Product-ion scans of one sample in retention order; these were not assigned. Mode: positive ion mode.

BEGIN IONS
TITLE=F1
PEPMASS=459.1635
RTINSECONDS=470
77.0395 35
79.0551 51
81.0317 21
85.0279 30
91.0558 37
93.0690 192
94.0729 23
103.0542 408
104.0563 58
121.0648 999
122.0686 92
131.0491 577
132.0529 58
145.0483 25
149.0599 600
150.0630 60
195.1030 21
279.1099 20
END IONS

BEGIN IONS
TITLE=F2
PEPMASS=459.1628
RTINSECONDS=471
77.0406 36
79.0544 48
85.0313 25
91.0529 49
93.0689 189
103.0539 502
104.0560 27
121.0643 999
122.0685 83
127.0384 21
131.0496 483
132.0529 41
149.0594 577
150.0621 63
279.0992 34
END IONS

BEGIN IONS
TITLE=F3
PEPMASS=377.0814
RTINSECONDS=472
137.0701 51
171.2168 33
316.0545 180
344.0475 135
362.0587 219
377.0842 999
END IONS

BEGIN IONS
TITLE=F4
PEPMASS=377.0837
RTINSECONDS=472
288.0567 53
316.0549 122
317.0647 20
344.0600 84
345.0496 36
346.0619 35
347.0357 29
361.0589 46
362.0623 239
363.0627 46
377.0858 999
END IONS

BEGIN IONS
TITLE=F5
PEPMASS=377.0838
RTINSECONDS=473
167.0346 19
269.2069 20
288.0667 37
289.0743 43
316.0572 137
317.0601 25
331.0737 23
344.0466 155
345.0581 21
346.0698 16
347.0511 31
361.0506 25
362.0622 323
362.2783 17
363.0625 58
377.0870 999
END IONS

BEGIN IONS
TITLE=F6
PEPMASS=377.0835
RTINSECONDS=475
167.0441 18
214.0631 15
252.9953 16
288.0612 61
316.0553 143
317.0637 32
318.0839 14
319.1991 14
344.0522 78
345.0455 35
345.0971 15
347.0349 30
347.0739 19
361.0645 16
362.0641 170
363.0709 57
364.0594 21
377.0851 999
END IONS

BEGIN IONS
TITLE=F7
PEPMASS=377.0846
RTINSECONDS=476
201.0868 29
255.0952 26
271.0787 24
273.1297 33
288.0669 33
316.0530 98
317.0530 31
344.0484 153
345.0557 33
348.0697 26
362.0614 380
363.0712 90
364.0712 26
377.0884 999
END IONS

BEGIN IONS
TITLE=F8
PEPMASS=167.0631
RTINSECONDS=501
53.0388 53
65.0392 71
66.0411 87
77.0378 999
78.0390 105
78.0660 71
79.0533 166
81.0343 115
91.0548 949
92.0596 98
93.0446 59
93.0699 682
95.0130 82
95.0500 141
105.0517 79
109.0599 63
121.0649 168
149.0632 68
END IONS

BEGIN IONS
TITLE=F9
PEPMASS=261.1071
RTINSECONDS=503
91.0548 248
93.0696 134
97.0289 284
105.0686 390
117.0691 370
118.0776 362
119.0855 576
121.0669 120
131.0876 123
141.0698 133
143.0841 140
145.0636 351
146.0726 999
147.0814 151
149.0593 213
154.0782 213
169.0998 373
197.0980 141
END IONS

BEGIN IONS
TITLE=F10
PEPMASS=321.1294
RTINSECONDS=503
97.0281 502
105.0696 344
119.0849 478
145.0647 278
146.0722 999
149.0589 264
159.1148 202
163.0750 444
164.0822 726
165.0863 193
169.1004 523
171.1142 215
187.1111 244
197.0964 543
215.1057 394
225.0907 315
243.1008 524
261.1123 521
END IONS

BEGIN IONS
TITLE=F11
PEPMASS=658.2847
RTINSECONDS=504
243.0994 30
261.1108 999
262.1152 152
321.1333 796
322.1353 138
323.1385 22
338.1613 141
END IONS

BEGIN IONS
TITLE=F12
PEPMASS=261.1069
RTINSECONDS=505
91.0541 248
93.0697 109
97.0282 244
105.0691 311
117.0701 378
118.0771 358
119.0853 521
121.0661 123
131.0487 133
145.0640 294
146.0723 999
147.0762 113
149.0605 168
154.0771 145
156.0925 112
164.0820 192
169.1019 284
197.0954 136
END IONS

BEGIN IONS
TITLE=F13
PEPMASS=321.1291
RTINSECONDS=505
97.0284 488
105.0696 278
118.0775 211
119.0850 438
121.0646 224
135.0805 193
145.0641 293
146.0722 999
159.1164 218
163.0755 435
164.0824 787
169.1004 597
187.1113 261
197.0957 718
215.1060 577
225.0904 387
243.1013 524
261.1115 693
END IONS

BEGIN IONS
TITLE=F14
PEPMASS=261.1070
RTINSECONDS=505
91.0542 226
93.0700 138
97.0283 232
105.0696 300
117.0696 361
118.0776 443
119.0848 617
121.0654 168
131.0488 133
141.0680 141
145.0642 284
146.0726 999
147.0755 154
149.0603 198
154.0776 134
164.0831 185
169.1010 352
197.0951 193
END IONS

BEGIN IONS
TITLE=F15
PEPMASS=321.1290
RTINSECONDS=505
97.0282 471
105.0694 247
118.0770 192
119.0848 381
145.0643 284
146.0722 999
147.0780 199
149.0593 208
159.1159 207
163.0751 385
164.0828 739
169.1005 579
187.1112 237
197.0962 657
215.1063 501
225.0907 378
243.1006 485
261.1111 656
END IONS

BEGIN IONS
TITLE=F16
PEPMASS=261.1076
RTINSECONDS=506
79.0537 146
91.0550 214
93.0692 131
97.0289 239
105.0692 328
117.0696 352
118.0772 387
119.0855 555
121.0651 160
141.0694 119
145.0651 277
146.0725 999
147.0771 133
149.0604 158
154.0775 153
164.0836 153
169.1015 341
197.0956 218
END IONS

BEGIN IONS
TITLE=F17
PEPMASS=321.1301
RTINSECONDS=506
97.0284 493
105.0701 249
118.0773 215
119.0852 375
145.0644 291
146.0725 999
149.0598 212
159.1169 201
163.0752 455
164.0828 753
169.1010 609
187.1113 246
197.0959 717
199.1116 188
215.1060 491
225.0904 391
243.1011 533
261.1123 654
END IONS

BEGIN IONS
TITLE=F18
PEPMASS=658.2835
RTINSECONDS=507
261.1115 999
262.1144 165
321.1331 743
322.1363 127
338.1602 99
END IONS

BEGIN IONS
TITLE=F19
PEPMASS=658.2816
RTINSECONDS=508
261.1119 999
262.1146 159
321.1324 723
322.1365 144
338.1612 104
END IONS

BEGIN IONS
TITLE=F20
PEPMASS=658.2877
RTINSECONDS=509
243.0989 24
261.1114 999
262.1162 134
263.1141 20
321.1331 693
322.1371 147
323.1378 21
338.1588 113
END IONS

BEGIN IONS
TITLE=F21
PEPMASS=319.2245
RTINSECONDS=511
97.0286 524
105.0698 259
118.0778 210
119.0854 394
135.0815 201
145.0644 285
146.0725 999
149.0596 209
159.1162 216
163.0754 472
164.0826 763
169.1008 530
187.1126 273
197.0959 734
215.1063 576
225.0906 392
243.1025 568
261.1115 659
END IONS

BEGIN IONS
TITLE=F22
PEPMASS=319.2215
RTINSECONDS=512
97.0284 542
105.0700 344
119.0854 390
143.0853 220
145.0646 301
146.0725 999
149.0596 237
159.1159 223
163.0754 477
164.0829 768
169.1005 646
171.1179 208
187.1116 295
197.0952 787
215.1067 613
225.0909 428
243.1021 584
261.1121 816
END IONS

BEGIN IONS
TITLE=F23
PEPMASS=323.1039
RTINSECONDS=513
97.0279 603
105.0692 282
119.0850 371
145.0636 309
146.0724 999
147.0767 303
163.0727 428
164.0826 863
165.0875 331
169.1004 534
177.0548 413
187.1111 311
197.0964 606
198.0976 296
215.1071 542
225.0903 322
243.1032 468
261.1129 586
END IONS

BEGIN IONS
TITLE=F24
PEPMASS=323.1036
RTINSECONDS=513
97.0285 479
105.0689 367
119.0879 245
145.0268 336
145.0640 278
146.0726 999
147.0764 297
163.0754 515
164.0825 788
169.1016 479
171.1154 247
177.0547 822
187.1111 258
197.0957 640
215.1054 475
225.0912 318
243.1004 423
261.1117 528
END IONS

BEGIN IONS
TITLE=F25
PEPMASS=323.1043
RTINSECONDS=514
97.0278 405
105.0686 180
118.0749 184
119.0837 280
145.0286 334
145.0630 180
146.0721 681
147.0766 231
163.0746 299
164.0826 609
169.1001 468
177.0556 999
187.1097 211
197.0960 450
215.1084 293
216.1116 195
243.0981 287
261.1119 382
END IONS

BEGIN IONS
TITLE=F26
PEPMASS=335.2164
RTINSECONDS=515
93.0704 119
97.0294 256
119.0848 188
133.0621 145
145.0984 149
146.0714 371
149.0608 245
163.0740 199
164.0858 413
165.0856 175
169.0996 245
187.1100 148
197.0943 235
199.1114 201
215.1046 257
225.0939 166
243.1033 346
261.1132 999
END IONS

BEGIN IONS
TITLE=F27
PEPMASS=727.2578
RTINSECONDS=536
137.0640 39
177.0550 999
178.0583 145
195.0629 29
207.0642 30
321.0987 20
339.1073 205
340.1094 23
353.1419 79
355.1618 48
371.1469 20
387.1499 26
END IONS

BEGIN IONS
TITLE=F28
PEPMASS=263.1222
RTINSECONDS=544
91.0544 317
93.0691 255
97.0276 492
105.0693 626
107.0841 413
111.0439 361
117.0682 361
118.0797 259
119.0860 999
120.0877 261
133.0673 248
143.0850 327
146.0737 822
147.0794 830
149.0603 235
164.0807 335
171.1169 371
199.1118 433
END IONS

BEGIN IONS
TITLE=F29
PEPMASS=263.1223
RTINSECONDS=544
91.0547 179
97.0280 434
105.0695 720
107.0852 310
111.0438 193
117.0691 226
118.0762 221
119.0845 999
123.0802 219
133.0656 225
135.0805 185
143.0861 191
145.0642 174
146.0742 525
147.0805 814
148.0861 212
171.1163 331
199.1110 373
END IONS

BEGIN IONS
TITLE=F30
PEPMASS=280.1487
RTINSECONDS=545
97.0277 553
105.0700 555
107.0852 681
111.0435 472
119.0852 600
123.0799 243
131.0835 201
133.0645 245
135.0819 173
147.0802 999
151.0766 307
171.1191 333
185.0954 234
199.1132 567
217.1205 512
227.1070 313
245.1168 449
263.1270 174
END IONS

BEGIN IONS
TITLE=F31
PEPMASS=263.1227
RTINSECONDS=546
79.0541 173
91.0540 292
93.0695 200
95.0851 170
97.0280 492
105.0698 714
107.0858 378
111.0439 274
119.0852 787
123.0793 283
133.0644 316
135.0797 220
143.0852 215
146.0719 190
147.0802 999
148.0855 199
171.1168 378
199.1107 417
END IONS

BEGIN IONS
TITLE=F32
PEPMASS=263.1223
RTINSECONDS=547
79.0541 164
91.0537 237
93.0699 189
95.0851 167
97.0281 450
105.0695 721
107.0851 392
111.0441 266
119.0853 775
123.0801 252
133.0647 272
135.0803 260
143.0851 269
147.0801 999
148.0851 200
156.0926 163
171.1156 363
199.1112 471
END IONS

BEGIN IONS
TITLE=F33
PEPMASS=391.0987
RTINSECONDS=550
302.0702 59
302.1241 37
330.0748 136
331.0772 62
358.0668 158
359.0699 53
376.0804 195
377.0718 82
391.1020 999
END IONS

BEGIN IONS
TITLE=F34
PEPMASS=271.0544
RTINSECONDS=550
103.0534 321
119.0486 387
153.0195 999
205.1384 399
END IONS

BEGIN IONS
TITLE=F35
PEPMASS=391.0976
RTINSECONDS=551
67.0551 23
302.0822 54
330.0716 82
331.0750 21
331.1380 22
358.0593 121
359.0768 20
361.0605 34
376.0767 236
377.0726 62
391.1001 999
END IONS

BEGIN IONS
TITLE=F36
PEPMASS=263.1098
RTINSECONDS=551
79.0529 207
91.0540 246
93.0699 169
95.0855 172
97.0285 453
105.0698 757
107.0854 373
111.0437 310
119.0854 679
123.0802 247
133.0652 292
135.0801 231
143.0853 200
147.0805 999
148.0869 174
156.0926 172
171.1163 309
199.1115 441
END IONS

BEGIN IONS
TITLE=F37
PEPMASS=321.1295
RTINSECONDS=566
97.0279 999
105.0703 402
119.0843 356
145.0657 201
146.0720 842
147.0779 220
149.0608 196
159.1137 235
163.0747 342
164.0819 247
165.0907 318
169.1011 507
187.1107 295
197.0959 561
215.1061 548
225.0894 229
243.1005 368
261.1119 233
END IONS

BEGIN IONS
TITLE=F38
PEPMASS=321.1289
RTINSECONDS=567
97.0283 999
105.0689 328
119.0846 414
135.0788 207
145.0636 283
146.0723 803
147.0772 285
149.0586 222
159.1169 227
163.0753 335
164.0824 285
165.0896 370
169.0993 559
187.1135 259
197.0948 647
215.1071 446
225.0919 260
243.0999 429
END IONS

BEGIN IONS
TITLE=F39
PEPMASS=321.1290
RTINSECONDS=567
97.0282 999
105.0692 406
118.0765 222
119.0856 390
135.0794 246
145.0640 331
146.0723 681
149.0591 225
159.1150 288
163.0765 358
164.0819 336
165.0903 347
169.1016 521
187.1121 360
197.0965 578
215.1069 489
225.0921 246
243.1026 414
END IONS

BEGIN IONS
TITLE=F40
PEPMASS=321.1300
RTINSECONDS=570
97.0288 999
105.0697 352
119.0839 382
121.0648 244
133.0646 218
145.0632 275
146.0711 656
147.0776 278
159.1159 239
163.0735 360
164.0802 244
165.0895 308
169.1014 340
187.1127 273
197.0964 620
215.1056 439
225.0907 302
243.1013 306
END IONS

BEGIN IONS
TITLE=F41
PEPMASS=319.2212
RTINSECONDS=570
97.0285 999
105.0696 844
119.0849 474
143.0841 314
145.0636 378
145.0992 351
146.0719 906
163.0742 424
164.0823 381
165.0902 345
169.1022 572
187.1118 330
187.1471 412
197.0961 645
199.1100 334
215.1060 588
225.0903 335
243.1022 561
END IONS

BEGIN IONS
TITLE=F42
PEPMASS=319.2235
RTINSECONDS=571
93.0698 305
97.0291 999
105.0686 606
119.0845 512
133.1016 308
143.0847 463
145.0992 522
146.0737 624
147.0788 403
159.1169 445
163.0769 475
165.0903 302
169.0999 413
171.1162 295
187.1473 505
197.0950 662
215.1089 405
243.1020 343
END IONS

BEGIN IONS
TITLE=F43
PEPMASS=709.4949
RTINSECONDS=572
189.0853 46
191.1124 66
199.1598 53
255.1703 44
255.2101 137
273.2172 579
274.2185 108
301.2141 999
302.2175 250
302.2841 79
319.2280 805
319.3623 48
320.2281 224
321.2362 72
337.2317 100
END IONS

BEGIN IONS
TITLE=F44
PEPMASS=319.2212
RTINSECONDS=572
91.0552 394
93.0701 318
97.0290 664
105.0702 870
107.0832 327
119.0854 317
131.0837 538
133.1020 395
143.0858 376
145.1002 613
146.0717 391
159.1166 353
169.1004 327
171.1139 379
187.1467 999
197.0995 342
215.1067 354
243.1004 324
END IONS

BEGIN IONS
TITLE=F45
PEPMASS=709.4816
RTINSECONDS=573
127.1378 73
171.1523 53
255.2092 107
256.2054 56
256.2433 65
273.2180 515
274.2251 61
287.1747 47
301.2163 999
302.2184 233
302.2588 151
319.2297 726
320.2316 137
321.2367 51
337.2432 64
355.2415 49
END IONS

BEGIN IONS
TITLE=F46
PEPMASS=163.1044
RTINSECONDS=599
77.0365 110
79.0534 110
91.0540 25
95.0463 50
107.0489 999
108.0513 50
115.0528 31
116.0637 25
END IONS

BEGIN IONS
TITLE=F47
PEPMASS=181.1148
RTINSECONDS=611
67.0535 145
69.0679 232
77.0394 133
79.0530 275
81.0684 147
91.0527 415
93.0709 609
95.0866 287
97.0664 163
105.0713 155
107.0845 999
119.0895 122
121.0668 199
121.1029 423
135.1174 520
139.0787 146
145.1021 144
163.1124 287
END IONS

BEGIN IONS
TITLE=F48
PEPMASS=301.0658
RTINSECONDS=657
103.0549 52
105.0330 88
137.0242 83
148.9911 57
153.0176 437
166.9961 103
181.0145 66
223.0379 999
224.0400 173
225.0511 198
241.0478 131
242.0524 72
255.0645 957
256.0676 143
269.0446 352
283.0594 679
284.0628 123
301.0662 65
END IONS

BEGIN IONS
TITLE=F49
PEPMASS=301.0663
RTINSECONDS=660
93.0719 87
105.0345 68
107.0858 120
137.0236 68
148.9862 95
153.0186 344
166.9966 90
223.0385 999
224.0405 164
225.0526 167
241.0494 178
242.0564 78
251.0303 58
255.0653 835
256.0676 164
269.0437 315
283.0591 595
284.0639 145
END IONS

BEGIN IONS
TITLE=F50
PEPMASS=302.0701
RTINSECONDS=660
91.0536 74
105.0350 149
107.0848 160
123.0063 78
135.1157 79
148.9863 160
153.0201 373
166.9978 142
223.0399 999
224.0446 156
225.0539 181
241.0484 197
255.0653 869
256.0682 162
269.0442 467
270.0498 105
283.0582 734
284.0645 96
END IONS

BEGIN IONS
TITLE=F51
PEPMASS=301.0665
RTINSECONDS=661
81.0694 84
93.0684 118
105.0679 75
107.0845 233
121.1007 80
148.9872 152
153.0187 304
166.9975 106
181.0115 95
223.0376 999
224.0404 152
225.0530 207
241.0484 112
251.0371 78
255.0652 884
256.0679 128
269.0457 329
283.0598 561
END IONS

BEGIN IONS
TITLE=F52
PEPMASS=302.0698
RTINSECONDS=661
81.0688 113
93.0702 189
105.0337 132
107.0855 310
109.0996 126
119.0851 151
121.0993 143
137.0217 133
145.1002 110
153.0175 348
166.9954 150
223.0383 999
225.0534 172
241.0491 143
255.0652 847
256.0668 182
269.0448 430
283.0597 617
END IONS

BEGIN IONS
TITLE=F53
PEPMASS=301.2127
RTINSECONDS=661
81.0699 125
91.0558 121
93.0707 317
95.0861 169
105.0710 129
107.0850 438
119.0841 143
121.1004 117
135.1182 125
153.0190 332
166.9959 146
223.0385 969
224.0429 151
241.0520 129
255.0633 999
256.0655 164
269.0434 281
283.0591 558
END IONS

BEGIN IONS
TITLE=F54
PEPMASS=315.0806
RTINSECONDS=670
121.0220 24
121.1036 31
183.1101 23
187.1331 35
227.2019 22
228.1509 22
272.0698 65
282.0459 23
297.1777 25
300.0629 267
301.0623 69
315.0850 999
END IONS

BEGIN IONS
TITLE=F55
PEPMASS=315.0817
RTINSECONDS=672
119.0970 35
131.0885 30
143.0804 44
272.0792 67
300.0641 268
301.0579 72
315.0854 999
END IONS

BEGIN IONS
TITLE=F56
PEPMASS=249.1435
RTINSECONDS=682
67.0549 81
79.0539 45
81.0700 40
83.0486 999
84.0525 57
91.0540 74
93.0704 79
95.0492 76
95.0844 38
105.0693 92
107.0855 40
109.0650 51
111.0442 224
119.0855 136
121.0643 38
147.0804 59
149.0963 54
151.0750 43
END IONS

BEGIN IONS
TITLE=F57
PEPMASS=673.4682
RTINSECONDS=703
138.9544 24
271.2187 24
273.2305 21
289.2168 27
301.2149 111
319.2260 275
320.2292 59
337.2377 999
338.2409 229
339.2527 41
END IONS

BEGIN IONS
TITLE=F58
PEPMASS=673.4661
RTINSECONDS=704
255.2033 24
283.2053 22
301.2186 88
301.2886 28
302.2200 41
319.2269 259
320.2333 69
337.2368 999
338.2414 219
339.2449 32
END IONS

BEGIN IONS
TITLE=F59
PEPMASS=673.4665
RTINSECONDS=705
273.2187 39
283.2037 21
301.2147 108
319.2253 212
320.2353 49
337.2382 999
338.2408 213
339.2427 40
END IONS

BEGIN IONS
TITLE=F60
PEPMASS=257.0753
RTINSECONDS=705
79.0552 39
91.0552 27
103.0531 144
107.0485 47
131.0491 504
132.0526 34
151.0411 23
153.0177 999
154.0205 92
155.0214 34
173.0583 26
END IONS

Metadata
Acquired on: micrOTOF-Q II
Run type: pooled QC
Data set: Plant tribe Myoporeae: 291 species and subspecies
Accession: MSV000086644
